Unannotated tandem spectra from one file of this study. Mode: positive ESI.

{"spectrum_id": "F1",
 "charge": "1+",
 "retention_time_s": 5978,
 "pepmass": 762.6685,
 "peaks": {"46.0640": 7,"90.9750": 7,"100.1118": 100,"125.0012": 5,"132.9854": 7,"173.1159": 15,"184.0687": 18,"189.1625": 8,"240.2411": 10,"243.2121": 3,"369.3503": 8,"372.3594": 6,"396.3089": 9,"404.1992": 11,"488.4746": 5,"518.4125": 8,"579.5171": 6,"600.5071": 4,"603.5216": 4,"632.4045": 8,"672.8985": 5,"744.6989": 4}}

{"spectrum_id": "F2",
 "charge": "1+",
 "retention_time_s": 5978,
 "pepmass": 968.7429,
 "peaks": {"74.0973": 21,"100.1124": 5,"184.0713": 4,"188.0294": 2,"209.1312": 2,"275.1958": 1,"289.1965": 2,"325.2093": 2,"326.2084": 1,"341.2460": 3,"389.2988": 1,"489.3562": 2,"522.2341": 1,"575.4959": 2,"577.5129": 1,"616.4210": 2,"618.5054": 3,"639.4854": 1,"696.8371": 2,"842.4666": 1,"936.5776": 1,"968.7375": 100}}

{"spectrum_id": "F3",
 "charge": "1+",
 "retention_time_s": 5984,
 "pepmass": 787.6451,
 "peaks": {"46.0663": 12,"74.0952": 7,"86.0589": 3,"95.0865": 5,"124.9972": 3,"184.0721": 100,"185.0778": 6,"229.1749": 10,"262.2248": 6,"385.3130": 3,"416.3455": 3,"464.3709": 6,"489.3954": 13,"490.3899": 8,"492.4035": 9,"520.4286": 4,"598.4842": 8,"599.4960": 4,"600.4969": 4,"604.5298": 7,"703.4596": 3,"770.6347": 5}}

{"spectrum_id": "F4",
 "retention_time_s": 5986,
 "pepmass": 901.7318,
 "peaks": {"46.0660": 9,"135.1137": 8,"150.1373": 6,"159.1156": 7,"165.1239": 6,"173.1299": 6,"184.0696": 8,"185.0756": 9,"259.2033": 12,"287.2357": 6,"307.2019": 8,"325.9956": 7,"457.3236": 6,"575.4967": 21,"603.4612": 7,"621.4779": 10,"628.4612": 8,"645.4798": 7,"819.2158": 7,"866.7330": 10,"867.7382": 6,"901.7205": 100}}

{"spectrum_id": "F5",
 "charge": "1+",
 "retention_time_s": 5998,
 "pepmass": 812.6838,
 "peaks": {"83.0865": 6,"86.0590": 5,"87.0636": 4,"100.1120": 100,"113.0949": 3,"184.0731": 41,"185.0735": 3,"206.0160": 4,"233.2209": 2,"459.2573": 2,"466.3893": 2,"516.5038": 2,"538.4493": 2,"539.4528": 2,"551.5048": 2,"567.4905": 4,"595.5203": 3,"623.5106": 2,"628.5302": 3,"700.3810": 2,"794.7337": 2,"812.6813": 6}}

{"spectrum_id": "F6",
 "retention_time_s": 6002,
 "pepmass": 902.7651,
 "peaks": {"137.0933": 21,"189.1617": 21,"261.2200": 73,"271.1459": 21,"337.2672": 24,"575.4987": 31,"576.5124": 32,"585.4539": 22,"585.4836": 24,"589.5206": 32,"597.4805": 20,"599.5032": 24,"601.5232": 33,"603.5282": 24,"623.5024": 20,"629.4777": 35,"647.4979": 27,"773.6321": 20,"849.7317": 27,"867.7409": 100,"868.7471": 32,"885.7256": 20}}

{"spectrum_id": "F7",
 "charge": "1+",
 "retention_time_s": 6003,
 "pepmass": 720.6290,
 "peaks": {"95.0861": 3,"106.9666": 2,"123.1120": 3,"125.1294": 3,"147.1149": 3,"161.1311": 11,"163.1453": 3,"165.1617": 3,"175.1451": 4,"179.1734": 2,"189.1657": 5,"215.1757": 4,"219.2060": 3,"234.2254": 3,"243.2088": 3,"273.2530": 2,"369.3506": 100,"370.3518": 10,"408.2341": 3,"448.9191": 2,"519.4326": 2,"686.5496": 3}}

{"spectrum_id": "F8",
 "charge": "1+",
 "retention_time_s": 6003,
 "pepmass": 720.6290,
 "peaks": {"60.0810": 5,"69.0685": 4,"74.0965": 7,"100.1106": 6,"109.1001": 9,"121.1012": 4,"135.1152": 14,"137.1326": 4,"147.1188": 6,"161.1301": 4,"184.0690": 9,"195.1379": 6,"203.1788": 5,"205.1900": 6,"233.2234": 5,"235.2346": 4,"259.2452": 4,"287.2725": 4,"352.1967": 4,"369.3496": 100,"370.3503": 10,"445.3481": 4}}

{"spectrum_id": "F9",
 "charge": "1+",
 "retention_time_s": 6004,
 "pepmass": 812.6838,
 "peaks": {"55.0545": 3,"86.0585": 3,"99.0563": 3,"100.1120": 100,"101.1159": 4,"104.1060": 4,"107.0855": 2,"120.9678": 2,"147.1150": 5,"184.0715": 22,"215.1776": 4,"226.9452": 3,"350.1236": 2,"369.3459": 6,"444.1667": 5,"557.4376": 3,"566.4783": 4,"628.5190": 2,"629.5461": 4,"727.4717": 1,"795.6643": 2,"812.6889": 3}}

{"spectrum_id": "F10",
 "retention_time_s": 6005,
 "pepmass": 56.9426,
 "peaks": {"55.9342": 100,"56.0482": 2,"56.9412": 46,"56.9661": 12,"57.0530": 19,"57.0734": 2}}

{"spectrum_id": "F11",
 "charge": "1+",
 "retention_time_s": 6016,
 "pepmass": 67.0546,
 "peaks": {"40.0173": 13,"41.0393": 100,"41.1515": 4,"48.6058": 10,"50.0160": 34,"50.0430": 1,"65.0399": 37,"65.0640": 2,"67.0546": 24}}

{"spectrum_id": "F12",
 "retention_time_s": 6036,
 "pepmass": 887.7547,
 "peaks": {"201.1588": 6,"241.1957": 10,"259.2049": 30,"283.0158": 10,"313.2710": 5,"339.2886": 14,"341.3020": 28,"342.3057": 8,"571.4723": 8,"574.4833": 9,"577.5163": 25,"589.4785": 17,"590.4819": 32,"597.4835": 11,"599.5123": 8,"600.5045": 15,"601.5009": 6,"615.4899": 6,"627.5322": 100,"628.5361": 21,"853.7253": 24,"870.7161": 7}}

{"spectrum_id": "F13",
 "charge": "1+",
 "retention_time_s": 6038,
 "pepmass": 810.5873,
 "peaks": {"73.0638": 4,"83.0855": 7,"86.0610": 91,"98.9839": 5,"104.0691": 11,"113.9097": 5,"121.0987": 4,"184.0718": 100,"193.1228": 6,"285.2184": 5,"341.3021": 8,"523.4633": 12,"537.4515": 18,"538.4495": 5,"551.4987": 16,"565.4776": 14,"587.4836": 5,"627.4266": 5,"627.5343": 57,"628.5309": 23,"778.3312": 4,"810.5964": 57}}

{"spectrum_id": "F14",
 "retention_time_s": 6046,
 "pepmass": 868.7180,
 "peaks": {"99.1160": 29,"100.1109": 18,"122.1023": 25,"201.1610": 19,"204.0330": 32,"219.1714": 86,"220.1797": 20,"262.2193": 53,"275.2009": 45,"276.2040": 67,"278.2171": 34,"312.2666": 21,"319.2226": 20,"575.4929": 46,"576.5098": 100,"587.4529": 21,"601.8088": 18,"602.5197": 48,"611.4598": 25,"612.4706": 87,"613.4733": 22,"614.4852": 25}}

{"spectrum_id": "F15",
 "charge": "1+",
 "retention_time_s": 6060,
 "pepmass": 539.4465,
 "peaks": {"71.0874": 19,"90.9791": 35,"118.1208": 11,"145.1001": 9,"161.1292": 12,"187.1470": 8,"197.1324": 12,"211.1508": 15,"227.1048": 8,"277.1883": 8,"282.0516": 12,"300.3146": 14,"325.2859": 11,"345.2507": 9,"398.3454": 14,"409.3475": 8,"437.3689": 20,"456.3619": 13,"469.3638": 23,"521.4330": 100,"522.4233": 24,"539.4529": 47}}

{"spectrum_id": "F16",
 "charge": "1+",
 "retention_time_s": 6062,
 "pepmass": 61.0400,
 "peaks": {"44.0136": 100,"44.0505": 16}}

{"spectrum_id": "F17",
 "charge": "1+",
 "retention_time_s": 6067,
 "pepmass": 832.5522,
 "peaks": {"75.1006": 10,"88.1129": 16,"120.9678": 10,"128.1053": 23,"130.1594": 20,"146.9797": 7,"184.0697": 17,"200.9519": 11,"206.0180": 96,"521.4440": 7,"551.2192": 6,"601.5020": 16,"603.5215": 8,"649.5110": 25,"650.5013": 6,"687.5769": 6,"747.3554": 8,"747.4896": 28,"748.4850": 7,"773.5089": 9,"815.7554": 7,"832.5565": 100}}

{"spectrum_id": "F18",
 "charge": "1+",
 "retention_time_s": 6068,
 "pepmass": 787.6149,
 "peaks": {"86.0619": 10,"87.0619": 10,"99.1148": 6,"150.1324": 5,"184.0720": 100,"185.0733": 13,"197.1252": 4,"246.2253": 7,"317.2325": 4,"423.0057": 7,"465.3938": 7,"466.3932": 5,"467.3936": 5,"514.3956": 4,"546.4677": 4,"548.4621": 4,"570.4641": 5,"575.4930": 5,"576.4889": 4,"604.5337": 36,"609.7661": 5,"787.6090": 38}}

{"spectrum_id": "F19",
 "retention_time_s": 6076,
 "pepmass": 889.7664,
 "peaks": {"46.0651": 8,"81.0701": 3,"135.1176": 4,"243.2096": 14,"259.2017": 6,"261.2204": 75,"313.2741": 9,"317.2470": 8,"339.2876": 8,"552.5095": 4,"573.4860": 49,"575.5005": 11,"577.5170": 38,"578.5283": 3,"591.5338": 3,"599.5016": 62,"601.5165": 4,"603.5330": 4,"629.5462": 20,"837.7318": 16,"854.7305": 10,"855.7406": 100}}

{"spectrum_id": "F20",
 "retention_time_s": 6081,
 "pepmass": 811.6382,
 "peaks": {"85.0989": 5,"86.0596": 52,"86.0950": 8,"115.0519": 6,"147.1150": 6,"184.0717": 64,"197.1106": 5,"235.1261": 5,"243.2116": 5,"261.2216": 5,"336.0627": 6,"369.3007": 5,"517.4282": 29,"531.4096": 5,"537.4418": 5,"578.5207": 5,"595.4746": 11,"628.5378": 21,"629.5447": 6,"686.4359": 4,"795.6423": 6,"811.6375": 100}}

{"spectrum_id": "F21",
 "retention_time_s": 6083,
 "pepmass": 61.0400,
 "peaks": {"44.0138": 100,"44.0514": 6,"44.0781": 2}}

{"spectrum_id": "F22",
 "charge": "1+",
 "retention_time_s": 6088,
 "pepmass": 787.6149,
 "peaks": {"43.0195": 4,"86.0600": 10,"100.1110": 6,"184.0716": 100,"185.0739": 8,"227.1635": 3,"229.1752": 4,"234.1913": 4,"287.1987": 4,"306.8520": 4,"360.9427": 3,"369.3477": 3,"467.4085": 14,"468.4112": 9,"514.3883": 4,"522.4486": 7,"576.5093": 4,"604.5366": 13,"693.6312": 3,"728.4637": 3,"770.6248": 4,"787.6032": 42}}

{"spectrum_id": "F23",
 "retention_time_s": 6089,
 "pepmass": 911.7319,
 "peaks": {"46.0662": 14,"95.0838": 7,"130.1568": 8,"209.1508": 7,"219.1742": 12,"277.2141": 17,"283.0174": 100,"284.0217": 10,"551.5009": 20,"599.5090": 7,"600.5035": 8,"601.5170": 10,"602.5158": 21,"611.4590": 15,"612.4695": 28,"613.4847": 12,"614.4844": 22,"615.4980": 16,"629.5505": 15,"651.5317": 29,"652.5355": 9,"894.7219": 37}}

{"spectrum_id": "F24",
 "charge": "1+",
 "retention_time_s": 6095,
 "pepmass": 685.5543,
 "peaks": {"97.0998": 8,"147.1161": 5,"162.1365": 5,"193.1931": 5,"221.1520": 2,"226.9510": 8,"229.1878": 1,"317.2059": 35,"317.2748": 1,"317.7524": 2,"317.9283": 2,"318.9867": 1,"338.0708": 2,"342.0147": 5,"357.0658": 3,"369.3422": 12,"546.9158": 3,"573.2989": 2,"640.4045": 3,"653.4644": 2,"681.4819": 1,"685.5492": 100}}

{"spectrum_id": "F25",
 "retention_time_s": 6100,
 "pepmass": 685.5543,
 "peaks": {"67.0540": 6,"73.0457": 3,"124.1393": 2,"125.1332": 9,"161.1293": 6,"200.9520": 6,"222.0815": 7,"247.2423": 4,"317.2114": 29,"317.7582": 3,"318.2128": 3,"369.3429": 9,"429.0898": 17,"430.0856": 14,"481.2144": 2,"481.8780": 6,"584.8873": 4,"640.0415": 3,"655.4847": 4,"656.3682": 3,"680.4568": 7,"685.5488": 100}}

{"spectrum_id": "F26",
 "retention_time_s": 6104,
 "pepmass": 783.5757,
 "peaks": {"46.0666": 4,"95.0839": 12,"100.1107": 7,"124.9989": 3,"146.9785": 6,"165.1613": 5,"184.0716": 90,"185.0723": 10,"386.2711": 8,"399.7832": 5,"468.4067": 7,"581.8649": 6,"599.5040": 3,"601.4988": 5,"647.7290": 7,"647.7546": 4,"661.4200": 3,"690.9080": 3,"712.4844": 3,"724.4879": 7,"767.5167": 9,"783.5790": 100}}

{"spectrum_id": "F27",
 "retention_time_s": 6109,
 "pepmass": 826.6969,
 "peaks": {"46.0656": 100,"128.1030": 3,"129.1068": 14,"130.1575": 11,"184.0735": 4,"206.8273": 4,"264.2646": 9,"444.3108": 7,"478.3903": 3,"521.4466": 4,"540.5325": 8,"564.5235": 5,"579.5244": 2,"601.5167": 11,"611.5013": 2,"646.5341": 2,"680.8674": 2,"715.9861": 4,"730.2982": 3,"751.4575": 2,"752.5980": 4,"794.4798": 4}}

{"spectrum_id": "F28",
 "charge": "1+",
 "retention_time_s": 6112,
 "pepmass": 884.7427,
 "peaks": {"46.0646": 17,"59.0509": 8,"74.0949": 23,"109.0995": 15,"137.1299": 8,"184.0698": 21,"201.1294": 12,"226.9476": 15,"236.2460": 10,"275.1994": 9,"277.2924": 10,"283.0226": 23,"332.1419": 9,"454.3414": 8,"467.3802": 8,"573.4803": 12,"577.5084": 16,"578.5178": 8,"611.4606": 13,"627.4561": 8,"867.6999": 11,"884.7534": 100}}

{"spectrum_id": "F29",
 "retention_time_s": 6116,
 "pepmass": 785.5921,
 "peaks": {"74.0955": 2,"86.0593": 16,"86.0984": 2,"127.0080": 9,"184.0720": 100,"281.2856": 2,"339.2761": 2,"367.3399": 5,"369.3450": 2,"502.3391": 2,"513.9229": 5,"574.5007": 2,"601.5092": 6,"603.5342": 20,"702.4797": 3,"717.3160": 2,"717.5974": 46,"717.9506": 2,"718.5668": 3,"718.6014": 5,"721.2994": 3,"721.4116": 4}}

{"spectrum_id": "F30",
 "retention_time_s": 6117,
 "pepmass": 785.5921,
 "peaks": {"86.0609": 8,"86.0967": 4,"90.0898": 13,"104.1064": 4,"179.1391": 2,"184.0717": 100,"185.0743": 6,"223.1317": 4,"263.2379": 4,"439.3741": 4,"467.4004": 2,"489.3971": 2,"529.3541": 2,"563.5082": 2,"581.8749": 2,"603.5309": 24,"650.4307": 4,"717.5975": 37,"718.6030": 5,"718.8538": 3,"768.5630": 3,"785.5908": 15}}

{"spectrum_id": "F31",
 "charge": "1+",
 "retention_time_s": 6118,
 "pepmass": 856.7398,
 "peaks": {"62.0599": 10,"67.0552": 12,"74.0963": 25,"113.0961": 13,"184.0724": 10,"317.2462": 9,"377.2498": 11,"498.3983": 10,"545.4557": 26,"547.4717": 31,"548.4642": 9,"577.5221": 13,"578.5164": 10,"599.4915": 14,"600.5069": 26,"602.5088": 11,"625.5175": 19,"626.5151": 18,"834.4009": 13,"838.7335": 15,"839.6592": 14,"856.7479": 100}}

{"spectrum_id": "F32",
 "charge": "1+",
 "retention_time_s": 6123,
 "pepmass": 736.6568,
 "peaks": {"46.0660": 100,"47.0685": 7,"67.0527": 2,"74.0967": 80,"90.9771": 7,"100.1111": 22,"269.1325": 3,"299.1348": 7,"347.1844": 5,"351.2208": 3,"362.9287": 5,"369.3466": 5,"385.2645": 9,"435.3409": 8,"437.3660": 5,"439.3725": 9,"528.1164": 4,"577.5143": 2,"578.8235": 2,"592.2472": 2,"664.3485": 4,"701.6168": 3}}

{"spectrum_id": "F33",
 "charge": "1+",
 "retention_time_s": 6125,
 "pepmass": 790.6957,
 "peaks": {"46.0654": 100,"60.0794": 14,"100.1110": 57,"179.1013": 4,"184.0735": 15,"185.0722": 5,"186.0791": 5,"201.1645": 5,"206.0184": 9,"229.1591": 4,"334.9224": 6,"422.4289": 5,"492.4124": 8,"493.4063": 5,"546.4480": 4,"548.4675": 7,"602.4976": 4,"638.1940": 5,"686.4404": 8,"747.4902": 7,"773.6379": 7,"774.6660": 3}}

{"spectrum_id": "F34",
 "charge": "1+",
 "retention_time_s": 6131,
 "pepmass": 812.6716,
 "peaks": {"86.0940": 8,"109.1005": 9,"133.1033": 9,"149.1274": 9,"175.1486": 17,"184.0731": 100,"185.0722": 15,"226.9512": 15,"229.1814": 7,"267.2079": 14,"285.2432": 8,"413.1303": 8,"491.4128": 10,"493.4253": 64,"494.4317": 12,"513.3963": 11,"524.3651": 7,"547.4727": 8,"595.4689": 13,"597.4784": 10,"629.5464": 14,"795.6370": 8}}

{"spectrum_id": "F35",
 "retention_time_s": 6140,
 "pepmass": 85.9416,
 "peaks": {"41.0387": 100,"43.0171": 48,"56.9413": 50,"57.9343": 61,"57.9412": 50}}

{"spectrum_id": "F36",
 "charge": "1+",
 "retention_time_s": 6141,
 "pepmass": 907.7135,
 "peaks": {"46.0658": 61,"59.0615": 47,"81.0680": 28,"136.0496": 78,"176.1168": 84,"209.1306": 35,"226.9529": 71,"286.9847": 75,"288.2416": 44,"303.2957": 26,"340.2967": 61,"576.5043": 35,"597.4895": 100,"630.5546": 59,"631.5539": 36,"652.5207": 67,"703.6356": 38,"722.8239": 24,"776.6534": 32,"819.4583": 31,"848.6753": 26,"879.6946": 27}}

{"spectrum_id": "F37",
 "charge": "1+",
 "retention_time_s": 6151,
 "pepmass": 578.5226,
 "peaks": {"67.0528": 52,"81.0710": 17,"90.9774": 7,"95.0878": 18,"102.1277": 18,"110.1047": 20,"137.1354": 28,"226.9478": 8,"239.2327": 28,"260.8828": 13,"325.3050": 11,"344.8483": 12,"379.7866": 3,"468.7650": 13,"486.7100": 5,"499.0108": 6,"515.2000": 10,"533.2321": 9,"561.3356": 23,"562.9925": 2,"578.5162": 100}}

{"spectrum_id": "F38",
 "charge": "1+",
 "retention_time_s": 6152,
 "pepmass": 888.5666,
 "peaks": {"263.2321": 10,"277.2127": 21,"278.2206": 25,"279.2210": 21,"283.0171": 42,"285.2188": 13,"450.9452": 9,"551.5043": 14,"575.5078": 17,"576.5038": 32,"577.5084": 13,"590.4796": 22,"591.4941": 23,"613.4841": 9,"614.4847": 22,"615.4858": 39,"627.5312": 9,"628.5375": 34,"629.5464": 38,"853.7301": 17,"871.7277": 42,"888.5637": 100}}

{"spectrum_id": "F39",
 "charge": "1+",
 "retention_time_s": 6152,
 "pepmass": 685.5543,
 "peaks": {"91.0549": 7,"107.0880": 6,"161.0905": 11,"175.1430": 12,"183.1122": 5,"201.1596": 8,"203.1761": 13,"215.1753": 10,"219.1337": 9,"219.2065": 5,"233.2272": 7,"257.2257": 9,"317.2057": 10,"342.0164": 7,"369.3486": 90,"383.3615": 17,"384.3601": 5,"401.2603": 6,"403.2893": 5,"465.4414": 9,"657.5946": 10,"685.5511": 100}}

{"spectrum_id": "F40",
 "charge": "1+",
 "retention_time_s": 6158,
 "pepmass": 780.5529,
 "peaks": {"46.0659": 4,"60.0819": 10,"86.0941": 6,"98.0649": 6,"118.1231": 4,"140.1101": 4,"146.9829": 10,"184.0729": 18,"216.0961": 5,"411.3163": 4,"430.9068": 8,"576.7769": 5,"597.4874": 6,"597.6836": 3,"598.4910": 3,"602.0458": 3,"606.1886": 4,"674.4485": 4,"721.4656": 16,"730.9808": 8,"748.9668": 3,"780.5452": 100}}

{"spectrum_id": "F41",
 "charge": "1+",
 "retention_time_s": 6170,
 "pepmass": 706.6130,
 "peaks": {"40.9621": 6,"46.0659": 100,"149.0943": 7,"163.1487": 2,"177.1283": 4,"184.0826": 2,"226.9491": 3,"236.1704": 3,"281.1367": 5,"283.2714": 3,"339.1906": 4,"367.3251": 4,"369.3489": 19,"370.3430": 7,"482.0917": 3,"502.8106": 5,"503.7116": 7,"509.2285": 1,"569.9679": 7,"579.6802": 10,"603.3012": 2,"661.0816": 11}}

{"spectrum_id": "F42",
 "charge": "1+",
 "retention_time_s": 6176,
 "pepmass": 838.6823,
 "peaks": {"87.0625": 29,"95.0843": 48,"116.0686": 31,"184.0738": 50,"263.1588": 32,"395.2960": 33,"401.2677": 37,"430.9059": 29,"517.4206": 29,"522.4496": 37,"541.4328": 51,"543.4387": 43,"544.4509": 32,"545.4529": 36,"565.7577": 31,"595.4670": 41,"597.4900": 100,"599.5036": 36,"655.6111": 29,"759.5643": 28,"803.6510": 35,"821.6589": 53}}

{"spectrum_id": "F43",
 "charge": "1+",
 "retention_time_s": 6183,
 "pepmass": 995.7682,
 "peaks": {"46.0640": 2,"55.0555": 4,"74.0945": 11,"100.1110": 22,"101.1133": 12,"179.1418": 3,"232.2117": 5,"260.1650": 3,"264.2667": 3,"323.2000": 2,"613.4698": 3,"614.4815": 4,"663.4807": 3,"668.4500": 2,"819.7685": 3,"822.5184": 3,"858.6019": 4,"896.7396": 3,"933.4312": 3,"949.4913": 2,"973.3043": 4,"995.7625": 100}}

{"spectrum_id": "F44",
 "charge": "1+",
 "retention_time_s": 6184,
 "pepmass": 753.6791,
 "peaks": {"133.0864": 4,"136.1167": 45,"173.1500": 100,"361.2753": 46,"414.8715": 27,"477.3771": 7,"494.4158": 2,"507.4249": 43,"573.4326": 17,"593.6722": 31,"604.5385": 10,"612.5389": 36,"612.5939": 3,"639.5652": 33,"657.7512": 33,"685.5549": 28,"721.6398": 22}}

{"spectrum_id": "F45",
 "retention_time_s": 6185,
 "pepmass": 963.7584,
 "peaks": {"46.0661": 3,"83.0844": 4,"105.0696": 5,"139.1076": 3,"199.1097": 7,"200.9498": 5,"293.2862": 3,"339.2825": 5,"463.3895": 3,"498.8914": 5,"556.9301": 4,"573.4467": 3,"601.5137": 4,"603.5303": 27,"625.5274": 3,"645.4922": 3,"646.5278": 4,"678.1669": 3,"681.5049": 3,"695.1646": 5,"929.7523": 15,"963.7579": 100}}

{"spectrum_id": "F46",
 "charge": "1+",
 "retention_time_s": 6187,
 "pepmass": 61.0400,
 "peaks": {"43.0171": 4,"44.0135": 100,"44.0479": 6,"44.2582": 2,"45.0540": 10,"46.0598": 7}}

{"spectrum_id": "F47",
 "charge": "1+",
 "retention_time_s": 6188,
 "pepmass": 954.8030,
 "peaks": {"60.0568": 7,"60.0813": 100,"61.0833": 10,"88.1098": 7,"102.1246": 5,"149.0944": 5,"183.1145": 6,"191.1424": 7,"313.2693": 5,"495.4305": 5,"577.5042": 7,"601.5073": 9,"603.5386": 8,"613.4735": 7,"653.4842": 5,"684.4512": 5,"781.5873": 7,"850.6722": 7,"905.7549": 15,"919.6716": 6,"934.8895": 5,"954.7896": 14}}

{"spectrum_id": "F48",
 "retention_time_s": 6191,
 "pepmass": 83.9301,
 "peaks": {"51.9408": 58,"55.0552": 51,"55.9463": 5,"56.0579": 18,"56.9432": 100}}

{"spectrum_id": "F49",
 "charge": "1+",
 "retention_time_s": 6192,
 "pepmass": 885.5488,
 "peaks": {"86.0971": 10,"97.1026": 8,"158.9595": 4,"161.1310": 2,"203.0512": 9,"229.1948": 3,"275.1598": 2,"283.0157": 39,"283.7049": 3,"284.3346": 2,"577.5078": 5,"587.4698": 3,"591.2537": 3,"603.5269": 18,"613.4807": 8,"701.8889": 2,"770.9216": 5,"814.5191": 3,"850.6721": 2,"864.9509": 3,"869.7120": 3,"885.5422": 100}}

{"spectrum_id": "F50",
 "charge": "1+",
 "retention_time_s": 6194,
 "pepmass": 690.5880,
 "peaks": {"123.1178": 9,"184.0707": 5,"196.0969": 3,"288.9129": 4,"305.2434": 4,"321.2081": 1,"321.2451": 11,"322.2390": 14,"322.7478": 1,"407.3237": 5,"526.3655": 2,"625.8337": 1,"645.4289": 3,"662.5571": 3,"690.5856": 100}}

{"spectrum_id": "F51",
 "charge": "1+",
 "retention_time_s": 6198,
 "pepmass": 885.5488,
 "peaks": {"86.0978": 6,"257.1853": 3,"283.0187": 34,"571.4591": 8,"574.4829": 5,"575.5004": 6,"587.4681": 8,"591.2536": 4,"603.2766": 6,"603.5327": 5,"604.5165": 9,"605.5397": 4,"613.4860": 11,"615.4998": 6,"625.5124": 7,"635.5469": 4,"784.2327": 7,"818.5731": 4,"818.6194": 5,"840.4965": 3,"869.7046": 4,"885.5439": 100}}

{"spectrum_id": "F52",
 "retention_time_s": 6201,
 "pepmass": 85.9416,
 "peaks": {"56.0505": 31,"56.0817": 2,"57.9348": 100,"57.9599": 2,"58.0652": 17,"69.0716": 34}}

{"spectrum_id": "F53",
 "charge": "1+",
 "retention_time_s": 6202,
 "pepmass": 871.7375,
 "peaks": {"74.0947": 12,"81.0713": 7,"83.0839": 11,"100.1114": 32,"101.1128": 35,"220.1754": 6,"226.9480": 16,"269.2236": 18,"278.2215": 9,"281.8711": 5,"321.2390": 8,"339.2865": 9,"487.2152": 8,"589.4850": 8,"590.4913": 5,"598.3917": 8,"613.4708": 11,"759.4874": 8,"803.5295": 7,"804.0143": 12,"804.5597": 15,"871.7294": 100}}

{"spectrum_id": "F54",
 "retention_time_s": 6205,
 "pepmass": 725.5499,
 "peaks": {"46.0659": 8,"47.0629": 4,"261.1866": 8,"267.2509": 1,"276.8958": 5,"278.9059": 1,"339.1919": 4,"357.2008": 28,"358.1967": 1,"384.3622": 2,"453.1655": 2,"467.3998": 4,"509.4461": 3,"624.3737": 1,"666.4825": 8,"667.8271": 1,"669.1094": 2,"672.0621": 2,"707.5326": 3,"725.5462": 100}}

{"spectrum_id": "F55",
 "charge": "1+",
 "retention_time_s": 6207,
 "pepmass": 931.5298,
 "peaks": {"46.0655": 10,"83.0504": 5,"139.0753": 5,"180.1469": 6,"286.9882": 12,"330.2488": 8,"493.3852": 6,"558.4619": 6,"578.5160": 9,"604.5381": 12,"612.4769": 6,"616.4975": 5,"629.4719": 7,"630.4839": 7,"634.5161": 7,"635.5121": 5,"649.5057": 6,"853.0707": 9,"863.5393": 5,"896.7449": 11,"914.7510": 9,"931.5257": 100}}

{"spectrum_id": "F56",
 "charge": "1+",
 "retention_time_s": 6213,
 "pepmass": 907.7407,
 "peaks": {"46.0638": 57,"74.0955": 82,"90.9770": 44,"200.1529": 41,"205.1239": 54,"272.9679": 35,"286.2245": 68,"286.9903": 89,"287.2375": 94,"307.1822": 44,"578.5175": 34,"580.5349": 33,"630.5386": 47,"634.5146": 60,"645.4642": 36,"651.4506": 43,"723.7368": 37,"766.3426": 58,"791.6316": 47,"839.5363": 63,"854.8175": 47,"872.7549": 100}}

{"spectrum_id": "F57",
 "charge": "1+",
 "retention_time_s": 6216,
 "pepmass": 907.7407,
 "peaks": {"119.0857": 51,"127.1057": 37,"131.0875": 85,"193.1957": 34,"244.2126": 33,"253.1052": 35,"275.2343": 28,"293.2032": 61,"294.2043": 28,"301.1830": 47,"409.7018": 29,"548.4760": 28,"577.5307": 36,"578.5091": 34,"605.4809": 35,"607.4108": 32,"629.5385": 46,"630.5516": 100,"743.6146": 29,"767.6030": 34,"806.5308": 36,"858.7504": 46}}

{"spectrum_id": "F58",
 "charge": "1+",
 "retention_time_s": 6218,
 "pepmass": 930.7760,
 "peaks": {"59.0594": 51,"74.0974": 51,"100.0773": 56,"100.1128": 60,"177.1278": 44,"215.1761": 47,"242.1417": 45,"247.1991": 49,"287.2367": 63,"317.2533": 38,"377.2292": 53,"577.5168": 41,"602.5167": 50,"603.5344": 100,"629.4699": 89,"632.5714": 41,"633.5095": 92,"647.4922": 36,"653.5443": 46,"852.5941": 40,"895.7277": 65,"895.7482": 66}}

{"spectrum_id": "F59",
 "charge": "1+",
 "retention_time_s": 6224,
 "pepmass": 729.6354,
 "peaks": {"64.9754": 4,"75.0994": 7,"184.0706": 18,"184.1373": 1,"218.9236": 4,"293.2296": 2,"308.2835": 1,"310.9114": 6,"340.2869": 1,"360.2216": 2,"370.9664": 6,"446.1820": 2,"526.0942": 1,"526.8525": 1,"547.9811": 1,"729.6372": 100}}

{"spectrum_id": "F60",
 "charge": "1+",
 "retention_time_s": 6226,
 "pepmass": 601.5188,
 "peaks": {"67.0559": 21,"73.0633": 19,"81.0713": 72,"81.1008": 3,"107.0867": 18,"173.1298": 8,"175.1471": 20,"175.1627": 6,"200.1552": 39,"221.1289": 6,"239.1697": 53,"239.2012": 5,"245.2216": 25,"245.2613": 3,"293.2262": 27,"321.2080": 12,"321.2320": 23,"397.2236": 11,"405.7247": 26,"457.4001": 45,"573.0696": 33,"601.5164": 100}}

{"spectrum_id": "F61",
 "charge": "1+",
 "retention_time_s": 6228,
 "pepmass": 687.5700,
 "peaks": {"107.0848": 10,"109.1020": 3,"140.1515": 6,"147.1154": 2,"175.1445": 8,"178.1146": 7,"184.0745": 15,"287.2811": 3,"291.0122": 7,"301.2122": 2,"307.2646": 2,"312.0185": 5,"318.2050": 14,"319.2254": 32,"320.2119": 5,"369.3507": 10,"470.2767": 3,"483.8255": 3,"620.2241": 2,"620.4732": 4,"656.1271": 3,"687.5666": 100}}

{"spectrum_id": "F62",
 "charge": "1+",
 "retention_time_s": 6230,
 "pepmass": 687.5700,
 "peaks": {"97.0987": 2,"125.0946": 4,"135.1141": 9,"141.1270": 19,"209.1272": 1,"209.2132": 2,"219.2035": 2,"243.2114": 4,"287.2722": 7,"301.2154": 2,"319.2205": 23,"369.3485": 16,"369.9083": 2,"370.3470": 5,"430.0877": 5,"486.5601": 2,"578.5134": 4,"589.5580": 4,"595.3775": 4,"620.2363": 5,"668.1559": 4,"687.5673": 100}}

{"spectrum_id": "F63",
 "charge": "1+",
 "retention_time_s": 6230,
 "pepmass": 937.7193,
 "peaks": {"46.0662": 31,"101.1121": 23,"206.1568": 18,"277.2123": 12,"283.0184": 100,"285.9907": 21,"315.1946": 28,"317.2038": 20,"577.5112": 22,"617.5134": 12,"619.5175": 15,"625.5209": 12,"626.5134": 12,"639.4921": 21,"640.4983": 16,"643.4540": 23,"677.5530": 15,"687.8315": 18,"857.5802": 26,"857.6089": 16,"861.6780": 13,"908.6854": 12}}

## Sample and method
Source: Homo sapiens
MS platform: 6545 Q-TOF LC/MS
Dataset: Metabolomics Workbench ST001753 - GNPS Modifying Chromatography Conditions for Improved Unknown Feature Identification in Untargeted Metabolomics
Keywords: GNPS
Repository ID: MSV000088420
